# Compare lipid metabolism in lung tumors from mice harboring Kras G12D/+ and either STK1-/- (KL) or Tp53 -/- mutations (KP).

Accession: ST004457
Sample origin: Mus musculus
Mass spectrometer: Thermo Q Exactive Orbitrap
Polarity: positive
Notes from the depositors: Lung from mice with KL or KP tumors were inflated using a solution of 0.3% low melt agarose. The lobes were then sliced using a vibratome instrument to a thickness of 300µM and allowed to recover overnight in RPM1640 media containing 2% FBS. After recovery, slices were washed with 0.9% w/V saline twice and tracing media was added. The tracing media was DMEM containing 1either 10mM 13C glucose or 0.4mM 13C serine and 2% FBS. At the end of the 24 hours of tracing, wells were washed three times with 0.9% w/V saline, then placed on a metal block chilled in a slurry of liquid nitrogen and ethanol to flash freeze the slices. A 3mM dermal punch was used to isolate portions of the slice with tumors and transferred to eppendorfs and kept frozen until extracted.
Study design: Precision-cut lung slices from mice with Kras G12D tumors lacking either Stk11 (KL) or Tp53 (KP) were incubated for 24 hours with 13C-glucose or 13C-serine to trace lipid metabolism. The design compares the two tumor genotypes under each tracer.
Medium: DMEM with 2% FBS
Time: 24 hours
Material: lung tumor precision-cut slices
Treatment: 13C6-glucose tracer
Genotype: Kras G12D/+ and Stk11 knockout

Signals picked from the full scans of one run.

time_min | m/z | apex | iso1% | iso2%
15.08 | 1516.460 | 7.4e5 | 63 | -
15.08 | 709.547 | 6.7e5 | - | -
15.08 | 787.668 | 6.3e5 | - | -
15.09 | 847.743 | 1.1e6 | 48 | 64
15.09 | 686.764 | 9.3e5 | - | -
15.10 | 674.724 | 2.2e6 | 46 | 91
15.10 | 688.599 | 2.1e6 | 46 | 14
15.10 | 660.726 | 1.8e6 | - | -
15.10 | 866.716 | 1.5e6 | - | -
15.10 | 1338.317 | 7.2e5 | 76 | 106
15.11 | 638.654 | 6.7e6 | 41 | -
15.11 | 666.697 | 6.2e6 | 50 | 109
15.11 | 670.711 | 5.9e6 | 41 | 62
15.11 | 648.688 | 4.2e6 | 50 | 98
15.11 | 678.737 | 2.7e6 | 54 | 104
15.11 | 709.692 | 2.5e6 | 45 | 15
15.11 | 662.733 | 2.4e6 | 43 | 77
15.11 | 614.623 | 1.8e6 | 50 | 15
15.11 | 666.747 | 1.3e6 | 37 | 61
15.11 | 658.720 | 1.3e6 | 64 | -
15.11 | 643.671 | 8.9e5 | - | -
15.11 | 678.645 | 8.6e5 | 37 | 50
15.12 | 664.690 | 4.8e6 | 58 | -
15.12 | 658.670 | 3.8e6 | 32 | 49
15.12 | 652.699 | 3.8e6 | 38 | -
15.12 | 646.681 | 3.2e6 | 55 | -
15.12 | 662.684 | 3.1e6 | 57 | -
15.12 | 640.660 | 2.8e6 | 39 | -
15.12 | 682.751 | 2.6e6 | 43 | 81
15.12 | 654.706 | 2.2e6 | 38 | 73
15.12 | 644.674 | 2.2e6 | 59 | -
15.12 | 846.740 | 2.0e6 | - | -
15.12 | 642.667 | 1.3e6 | - | -
15.12 | 1514.462 | 1.1e6 | 81 | -
15.12 | 856.714 | 7.0e5 | - | -
15.12 | 1316.335 | 6.8e5 | 68 | 95
15.12 | 1512.462 | 6.5e5 | - | -
15.12 | 690.686 | 6.2e5 | 46 | 85
15.12 | 661.730 | 1.2e6 | - | -
15.12 | 869.747 | 7.8e5 | 62 | -
15.13 | 676.639 | 1.0e6 | 39 | -
15.13 | 908.710 | 6.6e5 | 61 | -
15.14 | 608.634 | 1.9e6 | 45 | -
15.14 | 688.679 | 6.6e5 | - | -
15.14 | 610.640 | 6.2e5 | 38 | -
15.18 | 561.485 | 9.0e5 | 39 | -
15.19 | 659.653 | 2.0e6 | 38 | 10
15.19 | 678.667 | 1.3e6 | 25 | 22
15.21 | 846.695 | 6.5e6 | 52 | -
15.21 | 583.566 | 4.1e6 | 34 | 11
15.21 | 565.555 | 3.6e6 | 39 | 9
15.21 | 605.549 | 1.0e6 | 35 | -
15.22 | 884.711 | 7.6e5 | 54 | 26
15.23 | 599.503 | 2.2e6 | 45 | -
15.23 | 849.705 | 1.8e6 | 57 | 32
15.23 | 718.634 | 1.3e6 | 49 | 18
15.23 | 620.634 | 8.4e5 | 44 | 15
15.24 | 1467.007 | 2.2e6 | 87 | 42
15.24 | 1449.981 | 1.5e6 | 92 | 42
15.25 | 1471.963 | 1.2e6 | 80 | 46
15.25 | 852.645 | 9.6e5 | 50 | 23
15.25 | 656.632 | 7.5e5 | 48 | -
15.27 | 674.608 | 1.5e6 | - | -
15.28 | 659.597 | 3.1e6 | - | -
15.28 | 920.311 | 1.1e6 | 80 | 59
15.28 | 1350.373 | 1.0e6 | 128 | -
15.29 | 681.579 | 6.1e5 | 52 | -
15.30 | 675.612 | 6.4e5 | - | -
15.32 | 645.613 | 7.3e5 | 60 | 32
15.32 | 706.538 | 5.7e6 | 40 | -
15.32 | 813.684 | 5.6e6 | 46 | -
15.32 | 760.585 | 5.4e6 | 42 | -
15.32 | 703.575 | 2.3e6 | 40 | -
15.32 | 737.579 | 2.2e6 | 34 | -
15.32 | 718.575 | 2.1e6 | 47 | -
15.32 | 811.669 | 1.6e6 | 48 | -
15.32 | 786.600 | 1.6e6 | 50 | -
15.32 | 644.561 | 1.5e6 | 43 | -
15.32 | 810.601 | 1.4e6 | 48 | -
15.32 | 720.591 | 1.2e6 | 50 | -
15.32 | 807.573 | 1.1e6 | 28 | -
15.32 | 756.553 | 1.0e6 | 43 | -
15.32 | 575.503 | 9.9e5 | 46 | -
15.32 | 763.594 | 9.7e5 | - | -
15.32 | 768.554 | 9.1e5 | - | -
15.32 | 768.590 | 9.0e5 | 47 | -
15.32 | 788.617 | 8.7e5 | 58 | -
15.32 | 730.538 | 8.4e5 | - | -
15.32 | 746.608 | 7.9e5 | 67 | -
15.32 | 709.548 | 7.4e5 | - | -
15.32 | 787.668 | 7.1e5 | 45 | -
15.32 | 704.522 | 6.6e5 | - | -
15.32 | 752.559 | 6.2e5 | - | -
15.32 | 754.536 | 6.1e5 | 48 | -
15.33 | 610.575 | 8.1e5 | 33 | 22
15.34 | 647.558 | 2.8e6 | 41 | 10
15.35 | 647.459 | 1.7e6 | 45 | 11
15.39 | 658.650 | 6.7e6 | 52 | 17
15.39 | 894.692 | 3.1e6 | 55 | -
15.39 | 698.642 | 2.1e6 | 52 | -
15.39 | 786.414 | 1.5e6 | 44 | -
15.39 | 638.663 | 1.0e6 | 39 | 72
15.39 | 620.576 | 8.7e5 | 55 | 14
15.39 | 671.632 | 6.9e5 | 32 | -
15.40 | 661.599 | 3.5e6 | 42 | 81
15.40 | 656.582 | 2.6e6 | 47 | 61
15.40 | 660.598 | 1.7e6 | - | -
15.40 | 673.641 | 6.4e5 | - | -
15.40 | 568.566 | 6.1e5 | 31 | -
15.41 | 583.566 | 6.6e6 | 38 | 13
15.41 | 600.593 | 6.6e6 | 40 | 13
15.41 | 605.548 | 2.7e6 | 43 | -
15.42 | 609.582 | 1.5e6 | 46 | 11
15.46 | 624.592 | 1.3e6 | 43 | -
15.48 | 681.579 | 1.1e6 | 43 | -
15.49 | 676.624 | 4.4e6 | 47 | 15
15.49 | 681.665 | 7.5e5 | - | -
15.50 | 690.787 | 8.8e5 | 15 | 23
15.51 | 682.760 | 6.2e6 | 47 | 93
15.51 | 680.753 | 5.1e6 | 58 | -
15.51 | 686.773 | 4.3e6 | 34 | 51
15.51 | 676.740 | 3.8e6 | 53 | 101
15.51 | 690.695 | 9.9e5 | 50 | 98
15.51 | 688.688 | 7.8e5 | 51 | -
15.51 | 1326.295 | 6.1e5 | 87 | 87
15.52 | 674.642 | 5.8e6 | 47 | 22
15.52 | 678.655 | 1.5e6 | 47 | 96
15.52 | 946.726 | 1.1e6 | - | -
15.52 | 694.708 | 8.2e5 | 48 | 67
15.52 | 711.708 | 6.8e5 | - | -
15.53 | 668.619 | 1.3e6 | - | -
15.53 | 759.623 | 1.2e6 | - | -
15.53 | 760.627 | 9.6e5 | - | -
15.53 | 712.587 | 8.8e5 | 50 | 63
15.54 | 761.630 | 1.3e6 | 61 | 82
15.54 | 756.613 | 1.3e6 | 48 | 43
15.54 | 696.686 | 1.1e6 | - | -
15.55 | 633.582 | 8.5e5 | 47 | -
15.55 | 947.729 | 6.1e5 | 43 | 51
15.56 | 1425.980 | 9.0e5 | - | -
15.57 | 845.747 | 1.4e6 | 57 | -
15.57 | 1444.010 | 9.9e5 | 48 | 19
15.59 | 1443.007 | 1.2e6 | - | -
15.59 | 1426.984 | 7.7e5 | 51 | -
15.59 | 612.592 | 6.8e5 | - | -
15.59 | 1447.962 | 6.3e5 | - | -
15.60 | 678.676 | 3.0e6 | 48 | 28
15.60 | 700.657 | 7.2e5 | - | -
15.61 | 701.661 | 8.1e5 | 44 | 63
15.62 | 682.598 | 2.0e6 | 51 | 59
15.63 | 687.615 | 4.3e6 | 45 | 89
15.63 | 626.608 | 3.1e6 | 44 | 12
15.63 | 685.608 | 2.7e6 | - | -
15.63 | 609.582 | 2.1e6 | 41 | -
15.63 | 686.611 | 1.9e6 | - | -
15.63 | 591.571 | 1.7e6 | 46 | -
15.64 | 631.564 | 1.1e6 | 41 | -
15.65 | 956.840 | 1.0e6 | - | -
15.66 | 664.660 | 4.2e6 | 50 | 17
15.66 | 646.650 | 3.2e6 | 47 | 15
15.67 | 728.634 | 9.8e5 | 56 | -
15.68 | 954.834 | 4.7e6 | 62 | -
15.68 | 922.727 | 1.7e6 | 59 | -
15.68 | 686.642 | 9.3e5 | 46 | -
15.69 | 746.609 | 6.6e5 | 66 | 32
15.71 | 694.635 | 1.6e6 | 51 | 17
15.72 | 700.624 | 1.4e6 | 47 | 7
15.73 | 840.793 | 6.6e5 | - | -
15.73 | 736.627 | 7.9e5 | - | -
15.73 | 735.624 | 7.2e5 | - | -
15.73 | 737.631 | 7.1e5 | 69 | 78
15.74 | 732.614 | 1.3e6 | 52 | 55
15.75 | 838.786 | 3.9e6 | 59 | -
15.76 | 768.650 | 1.1e6 | 58 | 17
15.76 | 570.546 | 8.7e5 | 38 | -
15.77 | 544.509 | 6.6e5 | 44 | -
15.80 | 898.727 | 2.0e6 | 57 | -
15.81 | 901.737 | 6.5e5 | 70 | 62
15.81 | 814.671 | 6.3e5 | 66 | -
15.84 | 717.644 | 9.8e5 | 31 | 23
15.84 | 979.771 | 6.6e5 | 59 | -
15.85 | 708.614 | 2.1e6 | 48 | 50
15.85 | 711.624 | 2.0e6 | 73 | -
15.86 | 713.631 | 2.5e6 | 52 | 85
15.86 | 599.504 | 9.5e5 | 42 | -
15.87 | 1451.997 | 1.1e6 | 89 | 44
15.87 | 1473.979 | 9.3e5 | 87 | 48
15.87 | 601.519 | 9.2e5 | 42 | -
15.87 | 1469.024 | 1.5e6 | 94 | 43
15.88 | 714.604 | 9.4e5 | 46 | 64
15.91 | 824.656 | 1.9e6 | 62 | -
15.95 | 744.650 | 1.0e6 | 46 | 14
16.01 | 955.770 | 7.0e5 | 51 | -
16.03 | 725.606 | 6.6e5 | 48 | -
16.04 | 720.650 | 2.6e6 | 50 | 14
16.04 | 723.660 | 6.3e5 | 44 | -
16.06 | 685.613 | 6.7e5 | 46 | -
16.11 | 666.676 | 1.5e6 | 46 | 23
16.11 | 728.634 | 8.6e5 | 57 | 16
16.14 | 749.548 | 1.7e6 | 50 | 14
